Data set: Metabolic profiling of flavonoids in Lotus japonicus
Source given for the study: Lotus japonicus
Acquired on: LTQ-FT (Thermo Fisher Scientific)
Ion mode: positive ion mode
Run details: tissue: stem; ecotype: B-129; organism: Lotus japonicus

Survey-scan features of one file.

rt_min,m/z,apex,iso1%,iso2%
49.54,1101.6291,1.1e4,-,-
49.54,224.1857,9.9e3,-,-
49.54,818.9157,9.5e3,-,-
49.54,349.1787,9.3e3,-,-
49.54,367.2373,9.1e3,84,-
49.54,1101.7533,8.9e3,-,-
49.54,441.7351,7.3e3,-,-
49.54,368.7074,6.2e3,-,-
49.54,1123.5493,6.1e3,-,-
49.59,533.7532,2.6e4,58,-
49.59,378.0303,2.4e4,-,-
49.59,1145.4478,1.8e4,73,-
49.59,1045.6098,1.6e4,54,-
49.59,1089.4870,1.5e4,-,-
49.59,971.3566,1.3e4,-,-
49.59,272.1913,1.0e4,-,-
49.59,229.1412,1.0e4,-,-
49.59,1045.3854,9.5e3,-,-
49.59,1028.4829,9.1e3,-,-
49.59,367.2346,8.5e3,90,-
49.59,1065.4564,8.3e3,-,-
49.59,1139.6085,6.1e3,-,-
49.63,374.5575,3.5e4,61,-
49.63,374.5618,3.4e4,52,-
49.63,1109.6630,3.0e4,59,-
49.63,374.5654,2.9e4,62,-
49.63,550.8417,2.4e4,57,-
49.63,1130.4784,1.6e4,-,-
49.63,1103.6631,1.5e4,-,-
49.63,1068.0069,1.4e4,-,-
49.63,559.8646,1.3e4,-,-
49.63,280.9167,1.2e4,-,-
49.63,533.7458,1.2e4,66,-
49.63,281.1711,8.8e3,-,-
49.63,559.3547,8.2e3,-,-
49.63,349.1737,7.1e3,-,-
49.63,391.2847,6.9e3,-,-
49.63,275.4248,6.7e3,-,-
49.63,374.5494,6.0e3,-,-
49.63,525.3456,4.6e3,-,-
49.67,374.8919,2.2e4,-,-
49.67,280.9197,1.4e4,-,-
49.67,380.0278,8.8e3,-,-
49.67,381.0358,8.7e3,-,-
49.67,382.0296,6.1e3,-,-
49.67,367.5632,4.7e3,-,-
49.71,693.2035,1.8e4,-,-
49.71,1319.4254,6.0e3,-,-
49.76,675.1924,2.5e4,-,-
49.76,364.1169,1.9e4,67,-
49.76,1439.4523,1.8e4,-,-
49.76,897.3426,1.7e4,-,-
49.76,749.1603,1.6e4,-,-
49.76,1165.5199,1.6e4,132,-
49.76,366.5984,1.5e4,-,-
49.76,249.2039,1.4e4,-,-
49.76,649.2874,9.9e3,-,-
49.76,261.3835,8.7e3,-,-
49.76,563.3515,6.9e3,-,-
49.76,366.5936,6.7e3,-,-
49.76,1123.8132,6.4e3,-,-
49.76,242.7467,5.9e3,-,-
49.76,1123.5130,5.3e3,87,-
49.80,1031.5071,1.6e4,55,-
49.80,765.1330,1.5e4,-,-
49.80,730.1877,9.7e3,-,-
49.80,551.3434,8.0e3,-,-
49.80,305.1430,7.6e3,-,-
49.80,280.9235,6.1e3,-,-
49.85,535.1814,1.2e4,-,-
49.85,818.4134,1.0e4,-,-
49.85,812.4194,8.3e3,-,-
49.85,1120.6882,4.9e3,-,-
49.89,833.3001,2.0e4,-,-
49.89,405.4594,1.4e4,-,-
49.89,250.2094,1.1e4,-,-
49.89,308.0008,7.3e3,-,-
49.89,281.1730,5.7e3,-,-
49.95,405.2084,2.0e4,-,-
49.95,305.1435,8.4e3,-,-
49.95,203.0953,6.3e3,-,-
51.04,376.0354,6.5e3,-,-
51.11,609.2664,2.3e4,-,-
51.11,308.0004,1.6e4,-,-
51.27,308.0005,3.5e4,-,-
51.27,540.6122,1.7e4,74,-
51.27,478.9864,9.2e3,-,-
51.27,409.4888,8.1e3,-,-
51.27,408.9931,4.7e3,-,-
51.27,551.3286,3.9e3,-,-
51.32,822.9758,1.1e4,-,-
51.32,482.9812,7.6e3,-,-
51.32,811.3795,5.6e3,-,-
51.32,405.4692,4.6e3,-,-
51.32,271.6656,4.2e3,-,-
51.37,405.4587,2.3e4,-,-
51.37,305.1396,5.6e3,-,-
51.37,816.9461,5.4e3,-,-
51.37,815.0220,3.3e3,-,-
51.41,309.9977,3.8e4,-,-
51.41,480.9838,1.4e4,-,-
51.41,367.2333,8.7e3,85,-
51.41,311.9948,7.4e3,-,-
51.41,203.0952,7.4e3,-,-
51.41,235.1787,7.3e3,-,-
51.41,270.1386,6.0e3,-,-
51.41,275.4229,4.9e3,-,-
51.46,551.3505,3.8e4,-,-
51.46,376.0381,3.3e4,12,105
51.46,304.6408,2.9e4,30,-
51.46,1103.6609,1.9e4,-,-
51.46,1362.7621,1.7e4,-,-
51.46,551.3433,1.7e4,53,-
51.46,610.2708,1.4e4,-,-
51.46,367.2298,1.1e4,68,-
51.46,405.7097,1.0e4,-,-
51.46,367.2372,9.1e3,-,-
51.46,562.3399,7.7e3,-,-
51.46,1217.5544,6.6e3,-,-
51.46,407.9936,6.5e3,-,-
51.46,854.9877,6.4e3,-,-
51.46,855.0018,5.9e3,-,-
51.46,1361.1943,5.7e3,-,-
51.53,613.3210,1.9e4,-,-
51.53,1101.6300,1.0e4,-,-
51.53,305.1424,1.0e4,-,-
51.53,1029.8897,8.7e3,-,-
51.53,821.4056,8.5e3,-,-
51.53,613.8232,6.5e3,-,-
51.53,203.0930,5.5e3,-,-
51.53,813.9728,5.3e3,-,-
51.53,1101.1930,4.6e3,-,-
51.53,203.0942,3.9e3,-,-
51.57,551.8533,1.0e4,-,-
51.64,818.9985,1.1e4,-,-
51.64,561.8388,9.9e3,65,-
51.64,1218.5550,4.5e3,-,-
51.64,408.9893,3.8e3,-,-
51.70,235.1805,2.7e4,-,-
51.70,811.3961,2.0e4,-,-
51.70,407.4944,2.0e4,-,-
51.70,408.4930,2.0e4,-,-
51.70,821.9824,1.6e4,-,-
51.70,409.4917,1.3e4,-,-
51.70,672.1326,7.6e3,-,-
51.70,270.1367,6.7e3,-,-
51.70,367.5683,5.1e3,-,-
51.70,405.9586,4.0e3,-,-
51.74,674.1304,8.7e3,-,-
51.74,270.1401,6.9e3,-,-
51.74,420.9379,6.9e3,-,-
51.74,270.3084,5.7e3,-,-
51.74,625.2757,4.1e3,-,-
51.74,818.9430,3.2e3,-,-
51.81,270.1415,6.5e3,-,-
51.87,1119.6793,7.3e3,-,-
51.87,819.9620,6.9e3,-,-
51.87,272.3301,4.6e3,-,-
51.87,1121.7296,4.5e3,-,-
51.87,272.3299,4.0e3,-,-
51.93,235.1805,3.1e4,-,-
51.93,405.4587,2.7e4,-,-
51.93,818.9129,1.4e4,56,-
51.93,408.4887,1.1e4,58,-
51.93,406.4953,7.3e3,-,-
51.93,275.4246,7.2e3,-,-
51.93,405.7062,6.9e3,-,-
51.98,1030.3896,7.5e3,-,-
51.98,561.8308,4.2e3,-,-
52.11,1087.6785,9.3e3,-,-
52.11,820.9551,5.7e3,-,-
52.11,1362.1909,3.5e3,-,-
52.15,407.4967,1.5e4,-,-
52.15,815.9677,1.2e4,-,-
52.15,859.9844,7.9e3,-,-
52.15,550.8670,4.1e3,-,-
52.26,680.8822,4.6e3,-,-
52.30,235.1804,2.1e4,-,-
52.30,408.4937,1.7e4,30,-
52.30,1164.6196,1.4e4,-,-
52.30,420.6880,7.5e3,65,-
52.30,559.8635,6.5e3,-,-
52.30,855.0022,6.4e3,-,-
52.30,1102.6299,6.3e3,-,-
52.30,810.8786,5.8e3,-,-
52.30,367.5698,5.5e3,-,-
52.30,410.4898,5.2e3,-,-
52.30,367.5714,4.7e3,-,-
52.30,1163.6597,4.5e3,-,-
52.30,1361.6923,3.9e3,-,-
52.34,820.9951,5.8e3,-,-
52.40,855.4911,6.2e3,-,-
52.47,1101.8556,5.1e3,-,-
52.47,861.9826,4.1e3,-,-
52.47,569.8257,3.8e3,-,-
52.47,271.6656,3.7e3,-,-
52.52,1166.6201,5.8e3,-,-
52.58,420.6875,9.5e3,-,-
52.65,270.3042,5.2e3,-,-
52.65,562.3483,4.0e3,-,-
